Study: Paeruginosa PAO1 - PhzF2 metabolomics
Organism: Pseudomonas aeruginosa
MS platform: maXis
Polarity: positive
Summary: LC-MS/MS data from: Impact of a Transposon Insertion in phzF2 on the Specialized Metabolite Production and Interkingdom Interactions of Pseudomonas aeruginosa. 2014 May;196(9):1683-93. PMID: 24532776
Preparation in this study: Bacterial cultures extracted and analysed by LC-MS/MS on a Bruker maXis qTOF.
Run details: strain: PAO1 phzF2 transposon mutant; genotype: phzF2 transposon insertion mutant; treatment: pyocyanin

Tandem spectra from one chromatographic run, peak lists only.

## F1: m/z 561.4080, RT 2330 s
226.9560 41
246.8940 39
311.2034 47
355.2201 47
362.9251 39
379.1607 100
393.1816 92
559.1276 51
559.2862 49
559.4248 78

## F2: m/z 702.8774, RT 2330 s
149.0452 6
158.9638 20
223.0648 4
226.9515 100
227.9555 5
294.9428 18
355.0723 11
362.9251 34
430.9158 13
566.8920 4

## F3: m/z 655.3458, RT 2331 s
115.0878 27
116.0922 25
135.0063 32
147.0431 31
200.9512 43
226.9519 100
260.1643 26
404.9157 46
430.9140 33
652.5810 34

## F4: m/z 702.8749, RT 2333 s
158.9655 16
226.9530 100
227.9558 5
270.9780 4
294.9414 10
355.0737 8
362.9276 20
363.9269 4
371.1044 3
430.9128 5

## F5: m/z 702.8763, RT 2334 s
145.1055 3
158.9646 19
226.9526 100
227.9516 9
228.9596 3
294.9391 14
355.0782 4
362.9292 22
430.9160 9
434.9492 3

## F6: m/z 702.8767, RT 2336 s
158.9631 19
224.0624 3
226.9514 100
227.9546 7
294.9383 23
297.0852 5
355.0693 6
362.9233 19
430.9130 16
437.1933 4

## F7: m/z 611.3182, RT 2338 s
135.0053 76
149.0398 38
200.9537 70
226.9492 54
268.9412 45
299.0625 59
343.2209 42
355.0672 100
357.0719 48
609.3869 68

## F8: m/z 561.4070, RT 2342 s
103.0233 56
145.0623 46
285.3360 50
320.9433 48
357.1445 52
365.1382 48
379.1068 48
527.3349 46
559.1262 100
559.3578 65

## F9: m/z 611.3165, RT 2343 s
135.0025 41
187.0753 20
200.9507 100
215.1280 20
222.0850 21
226.9497 29
239.0937 44
270.9743 49
355.0692 76
475.2498 23

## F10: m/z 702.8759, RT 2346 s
90.9758 4
158.9641 24
226.9525 100
227.9561 9
294.9398 18
299.0632 4
355.0714 5
362.9272 26
430.9115 5
498.9005 6

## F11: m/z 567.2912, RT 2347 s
90.9777 4
158.9646 41
183.2162 3
226.9524 100
227.9569 6
294.9474 3
297.9901 3
362.9246 4
564.4122 3
565.3720 4

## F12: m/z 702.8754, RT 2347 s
158.9659 10
161.0235 4
226.9527 100
294.9397 15
355.0694 7
359.0290 5
362.9275 28
430.9156 16
700.5789 4
701.2355 4

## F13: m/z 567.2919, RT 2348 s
158.9642 49
177.1153 3
200.9585 3
226.9521 100
227.9565 6
232.9989 3
252.8788 3
294.9414 5
449.3897 3
565.3778 7

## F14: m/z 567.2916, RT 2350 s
90.9765 6
138.0344 4
142.8483 4
158.9643 58
159.9803 4
226.9524 100
227.9581 9
298.3400 5
429.0758 4
564.6458 4

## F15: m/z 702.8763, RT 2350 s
158.9651 17
226.9526 100
227.9568 4
294.9421 19
355.0706 3
356.0772 4
358.0742 3
362.9275 30
430.9117 8
498.9015 5

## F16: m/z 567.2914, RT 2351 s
90.9762 6
158.9632 61
159.9646 4
160.9695 3
226.9514 100
227.9532 8
294.9391 7
296.9872 3
430.9088 3
565.3662 7

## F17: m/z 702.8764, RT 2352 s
158.9636 23
226.9520 100
227.9574 5
294.9387 27
296.9476 3
355.0690 5
359.0278 3
362.9256 21
364.9266 3
430.9131 7

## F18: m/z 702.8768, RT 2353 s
158.9645 14
224.0685 4
226.9520 100
227.9566 6
228.9540 3
288.9126 3
294.9391 17
355.0685 5
362.9290 18
430.9174 12

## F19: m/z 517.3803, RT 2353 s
106.9506 60
145.0715 45
146.0720 47
147.0469 79
158.9647 100
174.9368 68
235.1005 53
265.9677 49
451.8370 47
515.3592 62

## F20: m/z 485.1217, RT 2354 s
90.9769 5
158.9638 8
227.0528 6
279.1527 5
281.0562 5
283.0397 6
299.0572 9
334.6511 5
483.2727 6
485.1167 100

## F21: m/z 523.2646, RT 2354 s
133.0856 37
140.9563 37
177.0917 61
191.0932 41
270.9834 47
323.0591 41
519.8245 53
521.2126 100
521.2635 51
521.3471 69

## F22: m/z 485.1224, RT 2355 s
223.0675 51
225.0374 49
225.0609 86
226.9445 41
227.0435 100
268.9959 41
299.0608 48
301.0632 59
302.0496 42
482.2719 46

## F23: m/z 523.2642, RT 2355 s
97.0978 33
177.0945 32
184.8897 35
227.1992 33
270.8890 35
281.0556 48
415.0779 32
451.2719 32
521.2197 68
521.3437 100

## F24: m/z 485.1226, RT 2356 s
207.0306 28
223.0636 85
225.0617 100
227.0429 31
281.0556 28
283.0514 72
287.0061 28
299.0661 46
300.0636 28
301.0623 60

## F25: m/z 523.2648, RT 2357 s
170.0891 65
241.2036 87
252.8842 68
252.9733 100
298.3605 61
345.1326 58
520.3773 65
520.5753 61
521.2010 87
521.3449 55

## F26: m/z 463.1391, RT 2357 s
167.0577 18
207.0321 29
223.0647 82
224.0655 18
225.0448 87
281.0510 51
285.0099 17
299.0625 100
300.0629 38
301.0618 30

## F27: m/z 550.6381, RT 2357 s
226.9530 4
291.2290 4
297.3379 4
298.9206 4
346.1315 4
481.2627 5
485.1133 100
485.1863 5
486.1123 51
487.1144 11

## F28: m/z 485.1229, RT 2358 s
208.0316 31
223.0638 67
224.0623 25
225.0598 100
227.0437 33
283.0512 34
299.0622 43
301.0593 73
302.0583 29
357.0742 28

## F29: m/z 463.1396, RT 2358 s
207.0329 29
223.0645 79
224.0656 19
225.0435 67
226.0443 18
281.0515 47
285.0086 25
299.0622 100
300.0632 27
301.0598 19

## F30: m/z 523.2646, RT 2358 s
115.0767 52
177.0943 100
196.0972 52
237.0278 52
385.2190 55
435.2294 79
446.3375 62
489.3374 62
521.2313 69
521.3315 95

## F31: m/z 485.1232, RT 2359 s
207.0330 31
223.0626 100
224.0618 40
225.0601 64
227.0400 95
283.0483 64
284.0508 30
299.0590 35
300.0650 56
301.0588 82

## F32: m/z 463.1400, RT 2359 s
207.0331 26
223.0632 54
224.0647 12
225.0429 60
226.0435 16
281.0508 35
285.0092 14
299.0610 100
300.0612 28
301.0605 12

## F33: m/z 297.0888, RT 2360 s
207.0309 34
208.0273 14
225.0418 60
248.9888 29
265.0178 40
266.9976 63
281.0512 27
283.0317 100
284.0307 37
285.0233 19

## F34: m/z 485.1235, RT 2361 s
223.0644 100
224.0653 56
225.0587 98
226.0457 45
227.0423 63
281.0524 43
282.0516 32
283.0513 84
299.0608 37
301.0591 98

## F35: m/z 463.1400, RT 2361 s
207.0323 30
223.0635 71
224.0639 13
225.0432 86
226.0429 16
281.0507 52
285.0090 21
299.0611 100
300.0607 28
301.0597 14

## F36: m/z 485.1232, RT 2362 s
223.0619 84
224.0632 100
225.0592 93
227.0450 43
283.0487 37
299.0612 83
300.0615 52
301.0585 81
302.0582 35
357.0696 42

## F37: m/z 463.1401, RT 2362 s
207.0320 23
223.0632 75
224.0629 17
225.0436 73
226.0425 13
281.0502 40
285.0094 24
299.0617 100
300.0628 37
301.0591 18

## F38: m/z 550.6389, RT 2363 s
142.1332 3
200.9743 3
226.9503 5
407.2874 3
467.1080 3
481.2626 5
482.2649 4
485.1117 100
486.1136 31
487.1056 13

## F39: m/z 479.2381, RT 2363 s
149.0436 14
207.0327 17
223.0629 94
224.0630 22
225.0433 58
281.0499 49
285.0076 17
299.0619 100
300.0618 22
355.0679 20

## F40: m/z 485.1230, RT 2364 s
223.0637 65
224.0656 41
225.0590 82
226.0505 38
227.0414 37
283.0465 37
299.0618 42
300.0618 37
301.0595 100
302.0574 47

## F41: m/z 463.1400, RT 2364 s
149.0460 16
207.0315 26
223.0637 69
224.0628 19
225.0426 74
281.0507 36
285.0091 24
299.0601 100
300.0630 32
301.0588 17

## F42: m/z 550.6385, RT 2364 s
212.0252 5
226.9462 6
298.3485 6
299.3521 4
467.1003 10
481.2564 12
485.1105 100
486.1110 36
487.1036 11
548.6044 5

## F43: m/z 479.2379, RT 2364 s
207.0323 16
223.0631 100
224.0625 26
225.0423 86
226.0423 22
281.0507 40
299.0603 84
300.0600 42
301.0561 19
355.0700 30

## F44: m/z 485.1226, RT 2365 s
224.0620 40
225.0581 83
226.0453 41
227.0415 100
281.0551 42
283.0442 37
284.0459 64
299.0669 54
301.0576 83
302.0616 65

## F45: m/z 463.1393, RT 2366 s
207.0316 25
223.0632 85
224.0647 22
225.0433 85
226.0457 27
281.0514 42
283.0453 17
285.0078 22
299.0611 100
301.0571 19

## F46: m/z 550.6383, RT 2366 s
200.9550 12
298.3381 18
373.9419 11
407.2828 20
481.2648 34
482.2721 13
483.2550 14
485.1111 100
486.1104 51
487.1198 26

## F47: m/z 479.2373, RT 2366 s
207.0304 13
223.0634 100
225.0434 52
226.0392 11
281.0506 24
285.0104 15
299.0597 84
300.0645 18
301.0567 15
355.0687 16

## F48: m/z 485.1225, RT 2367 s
135.0014 51
135.0715 41
223.0578 76
225.0393 82
227.0390 100
272.2014 53
301.0654 51
315.1539 61
482.2497 61
483.3687 47

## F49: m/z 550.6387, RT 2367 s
158.9691 28
237.1454 25
241.9971 25
265.9653 26
297.1826 26
298.3406 25
485.1061 100
486.1084 36
487.1106 25
532.3530 28

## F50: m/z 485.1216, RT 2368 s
135.0022 21
145.9611 22
187.1522 25
225.0704 22
301.0514 42
302.0659 22
318.1580 24
482.2612 100
483.2763 42
483.3384 25

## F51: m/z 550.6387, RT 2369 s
158.9628 42
217.0843 42
226.9625 38
237.1454 58
264.2787 45
287.0290 38
298.3462 72
407.2722 42
481.2619 100
485.1035 79

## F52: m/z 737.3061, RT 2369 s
158.9649 25
163.9958 11
226.9506 100
265.9642 11
294.9422 11
362.9195 25
363.0188 13
430.9120 25
431.9210 12
498.8955 16

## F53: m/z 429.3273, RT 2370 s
90.9756 11
142.9667 6
149.0424 6
158.9635 100
159.9669 4
226.9496 29
294.2355 6
311.2903 10
324.3376 8
427.2693 5

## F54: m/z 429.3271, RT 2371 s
90.9799 6
121.1002 9
158.9642 100
159.9635 5
169.1177 8
226.9532 22
228.9428 7
260.1698 5
311.3042 6
427.3200 7

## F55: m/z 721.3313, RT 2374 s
135.0015 53
158.9609 44
177.0931 83
178.0941 37
226.9503 100
243.9407 41
244.9287 47
265.9572 42
270.9786 47
537.9102 41

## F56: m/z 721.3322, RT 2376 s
175.9571 25
226.9503 100
242.9256 62
265.9617 30
362.9272 30
372.1096 26
377.9547 25
381.0380 25
430.9113 40
685.4384 49

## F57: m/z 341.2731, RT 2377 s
135.0036 100
183.1665 46
301.0956 44

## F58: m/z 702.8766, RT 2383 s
158.9656 16
159.9738 4
226.9513 100
227.9530 5
228.9569 3
294.9395 13
312.2980 4
355.0671 4
362.9260 22
430.9129 9

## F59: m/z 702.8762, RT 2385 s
158.9632 22
224.0587 3
226.9512 100
227.9550 4
228.9573 3
252.9658 4
294.9391 13
295.9359 3
362.9242 12
430.9097 9

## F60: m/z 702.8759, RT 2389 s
158.9636 22
226.9533 100
227.9573 9
228.9579 7
265.9669 3
294.9396 24
362.9290 28
363.9344 3
430.9141 11
566.8958 5
